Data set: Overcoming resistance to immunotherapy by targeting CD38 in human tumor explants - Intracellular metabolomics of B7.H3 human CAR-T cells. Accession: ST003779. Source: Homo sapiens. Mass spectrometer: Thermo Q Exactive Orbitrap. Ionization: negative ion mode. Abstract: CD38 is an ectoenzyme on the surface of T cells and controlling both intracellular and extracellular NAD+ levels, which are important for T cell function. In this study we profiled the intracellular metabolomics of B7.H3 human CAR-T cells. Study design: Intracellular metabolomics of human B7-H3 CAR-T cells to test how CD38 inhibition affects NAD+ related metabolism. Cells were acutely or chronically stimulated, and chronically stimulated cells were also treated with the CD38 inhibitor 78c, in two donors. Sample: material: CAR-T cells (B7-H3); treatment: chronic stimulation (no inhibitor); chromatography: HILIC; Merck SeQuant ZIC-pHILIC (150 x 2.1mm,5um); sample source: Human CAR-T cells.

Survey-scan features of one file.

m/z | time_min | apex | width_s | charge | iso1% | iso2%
292.058 | 9.29 | 3.1e5 | 7 | - | - | -
233.030 | 9.29 | 2.4e5 | 30 | - | - | -
364.052 | 9.31 | 6.7e5 | 10 | - | - | -
195.051 | 9.31 | 3.1e5 | 12 | - | - | -
325.041 | 9.31 | 2.7e5 | 19 | - | - | -
366.067 | 9.31 | 1.7e5 | 24 | - | - | -
391.051 | 9.35 | 6.1e5 | 14 | 1 | 30 | -
341.072 | 9.35 | 4.3e5 | 13 | - | - | -
214.048 | 9.35 | 3.9e5 | 10 | - | - | -
347.025 | 9.35 | 3.2e5 | 21 | - | - | -
271.003 | 9.37 | 1.1e6 | 10 | - | - | -
175.049 | 9.37 | 2.8e5 | 14 | - | - | -
275.021 | 9.37 | 1.8e5 | 19 | - | - | -
254.015 | 9.37 | 1.7e5 | 27 | - | - | -
321.013 | 9.39 | 5.3e5 | 9 | - | - | -
348.062 | 9.39 | 3.5e5 | 10 | - | - | -
346.046 | 9.39 | 3.5e5 | 10 | - | - | -
374.053 | 9.39 | 2.6e5 | 8 | - | - | -
429.048 | 9.39 | 2.6e5 | 13 | - | - | -
463.016 | 9.39 | 2.4e5 | 9 | - | - | -
175.044 | 9.39 | 1.9e5 | 10 | - | - | -
175.003 | 9.39 | 1.8e5 | 7 | - | - | -
395.009 | 9.39 | 1.8e5 | 12 | - | - | -
347.042 | 9.41 | 1.4e6 | 9 | 1 | 14 | -
114.019 | 9.41 | 1.3e6 | 5 | - | - | -
322.021 | 9.41 | 1.2e6 | 10 | 1 | 11 | -
349.058 | 9.41 | 1.1e6 | 14 | 1 | 14 | -
189.003 | 9.41 | 7.3e5 | 17 | - | - | -
365.036 | 9.41 | 6.5e5 | 16 | - | - | -
123.902 | 9.41 | 5.1e5 | 86 | - | - | -
393.047 | 9.41 | 3.7e5 | 12 | - | - | -
361.022 | 9.41 | 3.5e5 | 8 | - | - | -
163.999 | 9.41 | 3.3e5 | 12 | - | - | -
113.035 | 9.41 | 2.9e5 | 10 | - | - | -
125.006 | 9.41 | 2.1e5 | 8 | - | - | -
393.013 | 9.41 | 1.9e5 | 10 | - | - | -
394.063 | 9.41 | 1.8e5 | 21 | - | - | -
173.045 | 9.41 | 1.7e5 | 19 | - | - | -
339.057 | 9.43 | 1.4e6 | 19 | 1 | 14 | 6
201.021 | 9.43 | 1.4e6 | 12 | 1 | 10 | -
131.046 | 9.43 | 1.3e6 | 9 | - | - | -
374.041 | 9.43 | 1.2e6 | 13 | - | - | -
253.002 | 9.43 | 8.9e5 | 15 | - | - | -
278.002 | 9.43 | 7.6e5 | 15 | - | - | -
113.024 | 9.43 | 6.6e5 | 16 | - | - | -
112.988 | 9.43 | 5.2e5 | 9 | - | - | -
116.007 | 9.43 | 4.9e5 | 14 | 1 | 17 | -
333.027 | 9.43 | 4.8e5 | 14 | - | - | -
437.019 | 9.43 | 4.6e5 | 9 | - | - | -
372.030 | 9.43 | 4.2e5 | 14 | - | - | -
355.051 | 9.43 | 4.1e5 | 24 | - | - | -
520.034 | 9.43 | 3.3e5 | 8 | - | - | -
345.027 | 9.43 | 3.3e5 | 12 | - | - | -
200.024 | 9.43 | 3.0e5 | 12 | - | - | -
546.109 | 9.43 | 3.0e5 | 9 | - | - | -
265.019 | 9.43 | 2.3e5 | 10 | - | - | -
125.900 | 9.43 | 2.2e5 | 22 | - | - | -
357.027 | 9.43 | 2.0e5 | 9 | - | - | -
197.006 | 9.45 | 1.0e6 | 13 | - | - | -
222.043 | 9.45 | 9.7e5 | 10 | - | - | -
356.975 | 9.45 | 8.7e5 | 22 | 1 | 15 | -
319.047 | 9.45 | 3.7e5 | 14 | - | - | -
341.109 | 9.45 | 3.2e5 | 14 | - | - | -
443.078 | 9.45 | 3.1e5 | 12 | - | - | -
389.012 | 9.45 | 2.7e5 | 9 | - | - | -
411.078 | 9.45 | 2.6e5 | 21 | - | - | -
571.051 | 9.45 | 1.7e5 | 10 | - | - | -
236.105 | 9.45 | 1.7e5 | 60 | - | - | -
349.041 | 9.47 | 5.8e5 | 25 | - | - | -
175.037 | 9.47 | 4.7e5 | 13 | - | - | -
175.088 | 9.47 | 4.2e5 | 10 | - | - | -
350.049 | 9.47 | 3.8e5 | 10 | - | - | -
234.991 | 9.47 | 3.7e5 | 16 | - | - | -
157.014 | 9.47 | 3.2e5 | 31 | - | - | -
86.025 | 9.47 | 2.5e5 | 16 | - | - | -
381.024 | 9.47 | 2.5e5 | 10 | - | - | -
507.079 | 9.47 | 1.8e5 | 12 | - | - | -
418.092 | 9.49 | 1.1e6 | 12 | 1 | 20 | -
355.979 | 9.49 | 2.3e5 | 22 | - | - | -
72.993 | 9.51 | 3.2e5 | 15 | - | - | -
395.020 | 9.51 | 2.4e5 | 10 | - | - | -
151.025 | 9.51 | 1.7e5 | 48 | - | - | -
309.046 | 9.55 | 7.1e5 | 23 | - | - | -
161.045 | 9.55 | 6.4e5 | 12 | - | - | -
142.014 | 9.55 | 1.8e5 | 44 | - | - | -
336.057 | 9.56 | 2.7e5 | 16 | - | - | -
188.056 | 9.56 | 1.7e5 | 10 | - | - | -
385.062 | 9.58 | 8.1e5 | 24 | 1 | 18 | -
255.062 | 9.58 | 3.7e5 | 24 | - | - | -
327.047 | 9.60 | 9.6e5 | 12 | 1 | 10 | -
257.077 | 9.60 | 2.3e5 | 14 | - | - | -
135.056 | 9.60 | 1.9e5 | 20 | - | - | -
185.056 | 9.60 | 1.7e5 | 17 | - | - | -
251.040 | 9.62 | 5.5e5 | 29 | - | - | -
275.087 | 9.62 | 3.3e5 | 21 | - | - | -
229.046 | 9.62 | 3.2e5 | 13 | - | - | -
310.902 | 9.64 | 1.8e5 | 10 | - | - | -
228.931 | 9.66 | 1.7e5 | 14 | - | - | -
152.980 | 9.66 | 1.7e5 | 19 | - | - | -
257.030 | 9.68 | 5.6e5 | 16 | 1 | 13 | -
291.071 | 9.68 | 2.9e5 | 15 | - | - | -
183.030 | 9.68 | 2.7e5 | 35 | - | - | -
170.009 | 9.68 | 2.4e5 | 20 | - | - | -
298.913 | 9.68 | 2.2e5 | 15 | - | - | -
153.019 | 9.70 | 1.4e6 | 13 | 1 | 7 | -
201.040 | 9.70 | 8.6e5 | 34 | - | - | -
141.019 | 9.70 | 5.9e5 | 15 | - | - | -
162.960 | 9.70 | 2.7e5 | 16 | - | - | -
336.898 | 9.70 | 2.6e5 | 40 | - | - | -
332.976 | 9.70 | 2.5e5 | 19 | - | - | -
324.065 | 9.70 | 2.1e5 | 29 | - | - | -
272.088 | 9.70 | 2.0e5 | 15 | - | - | -
435.041 | 9.70 | 1.9e5 | 12 | - | - | -
320.992 | 9.70 | 1.8e5 | 10 | - | - | -
177.040 | 9.70 | 1.8e5 | 24 | - | - | -
257.924 | 9.70 | 1.8e5 | 33 | - | - | -
236.987 | 9.72 | 4.2e5 | 21 | - | - | -
328.058 | 9.72 | 3.8e5 | 12 | - | - | -
185.009 | 9.72 | 2.4e5 | 24 | - | - | -
125.900 | 9.72 | 1.9e5 | 17 | - | - | -
331.061 | 9.74 | 2.1e5 | 10 | - | - | -
343.030 | 9.76 | 1.2e6 | 17 | 1 | 17 | -
108.042 | 9.76 | 1.1e6 | 10 | - | - | -
203.019 | 9.76 | 8.9e5 | 16 | 1 | 8 | -
104.035 | 9.76 | 4.6e5 | 10 | - | - | -
365.053 | 9.76 | 4.4e5 | 15 | - | - | -
77.028 | 9.76 | 3.6e5 | 10 | - | - | -
74.025 | 9.76 | 3.5e5 | 15 | - | - | -
236.030 | 9.76 | 2.4e5 | 10 | - | - | -
305.032 | 9.76 | 1.7e5 | 17 | - | - | -
305.051 | 9.78 | 7.8e5 | 51 | - | - | -
259.056 | 9.78 | 2.9e5 | 12 | - | - | -
266.998 | 9.78 | 2.5e5 | 16 | - | - | -
427.035 | 9.78 | 2.3e5 | 21 | - | - | -
212.056 | 9.80 | 1.9e5 | 40 | - | - | -
248.049 | 9.80 | 1.8e5 | 28 | - | - | -
383.083 | 9.80 | 1.7e5 | 7 | - | - | -
103.003 | 9.82 | 6.8e5 | 46 | - | - | -
215.019 | 9.82 | 6.5e5 | 21 | 1 | 10 | -
146.039 | 9.82 | 3.6e5 | 6 | - | - | -
405.067 | 9.82 | 3.0e5 | 28 | - | - | -
360.055 | 9.82 | 2.5e5 | 12 | - | - | -
351.037 | 9.82 | 1.8e5 | 23 | - | - | -
391.088 | 9.84 | 6.3e5 | 27 | 1 | 21 | -
181.062 | 9.84 | 4.8e5 | 14 | - | - | -
321.046 | 9.84 | 4.6e5 | 29 | - | - | -
151.051 | 9.84 | 4.2e5 | 22 | - | - | -
344.976 | 9.84 | 3.7e5 | 14 | - | - | -
314.965 | 9.84 | 3.4e5 | 20 | - | - | -
349.077 | 9.84 | 3.0e5 | 19 | - | - | -
187.025 | 9.84 | 2.8e5 | 52 | - | - | -
163.051 | 9.84 | 2.4e5 | 10 | - | - | -
292.067 | 9.84 | 1.9e5 | 19 | - | - | -
409.098 | 9.86 | 9.6e5 | 15 | 1 | 19 | -
134.049 | 9.86 | 9.3e5 | 10 | - | - | -
321.094 | 9.86 | 6.9e5 | 8 | - | - | -
337.062 | 9.86 | 6.0e5 | 9 | - | - | -
333.046 | 9.86 | 5.5e5 | 19 | 1 | 14 | -
290.051 | 9.86 | 4.2e5 | 9 | - | - | -
151.056 | 9.86 | 4.2e5 | 9 | - | - | -
184.001 | 9.86 | 3.4e5 | 12 | - | - | -
359.043 | 9.86 | 3.1e5 | 10 | - | - | -
250.019 | 9.86 | 2.8e5 | 10 | - | - | -
205.035 | 9.86 | 2.8e5 | 34 | - | - | -
343.076 | 9.86 | 2.4e5 | 9 | - | - | -
169.014 | 9.86 | 2.4e5 | 46 | - | - | -
320.011 | 9.86 | 2.2e5 | 12 | - | - | -
353.036 | 9.86 | 2.1e5 | 12 | - | - | -
246.061 | 9.86 | 2.0e5 | 22 | - | - | -
262.056 | 9.86 | 1.9e5 | 17 | - | - | -
182.058 | 9.87 | 7.9e5 | 12 | - | - | -
107.066 | 9.87 | 6.5e5 | 10 | - | - | -
130.051 | 9.87 | 6.4e5 | 9 | - | - | -
159.041 | 9.87 | 4.6e5 | 28 | - | - | -
231.014 | 9.87 | 3.5e5 | 17 | - | - | -
211.072 | 9.87 | 3.5e5 | 13 | - | - | -
230.078 | 9.87 | 3.3e5 | 14 | - | - | -
377.072 | 9.87 | 3.1e5 | 26 | - | - | -
130.087 | 9.87 | 3.1e5 | 103 | - | - | -
159.030 | 9.87 | 3.0e5 | 21 | - | - | -
154.027 | 9.87 | 2.7e5 | 9 | - | - | -
249.061 | 9.87 | 2.4e5 | 14 | - | - | -
369.046 | 9.87 | 2.2e5 | 29 | - | - | -
257.041 | 9.87 | 2.2e5 | 10 | - | - | -
275.040 | 9.89 | 1.3e6 | 29 | - | - | -
244.059 | 9.89 | 5.5e5 | 13 | - | - | -
208.020 | 9.89 | 3.7e5 | 13 | - | - | -
147.043 | 9.89 | 2.4e5 | 10 | - | - | -
232.046 | 9.89 | 2.2e5 | 22 | - | - | -
342.960 | 9.89 | 2.2e5 | 26 | - | - | -
221.061 | 9.89 | 1.7e5 | 8 | - | - | -
216.051 | 9.91 | 2.8e5 | 14 | - | - | -
331.067 | 9.91 | 1.9e5 | 12 | - | - | -
327.047 | 9.93 | 9.8e5 | 16 | 1 | 11 | -
162.041 | 9.93 | 4.9e5 | 31 | - | - | -
265.056 | 9.93 | 3.9e5 | 21 | - | - | -
274.056 | 9.93 | 2.4e5 | 31 | - | - | -
189.040 | 9.95 | 5.4e5 | 13 | - | - | -
225.051 | 9.95 | 1.8e5 | 16 | - | - | -
387.057 | 9.95 | 1.7e5 | 49 | - | - | -
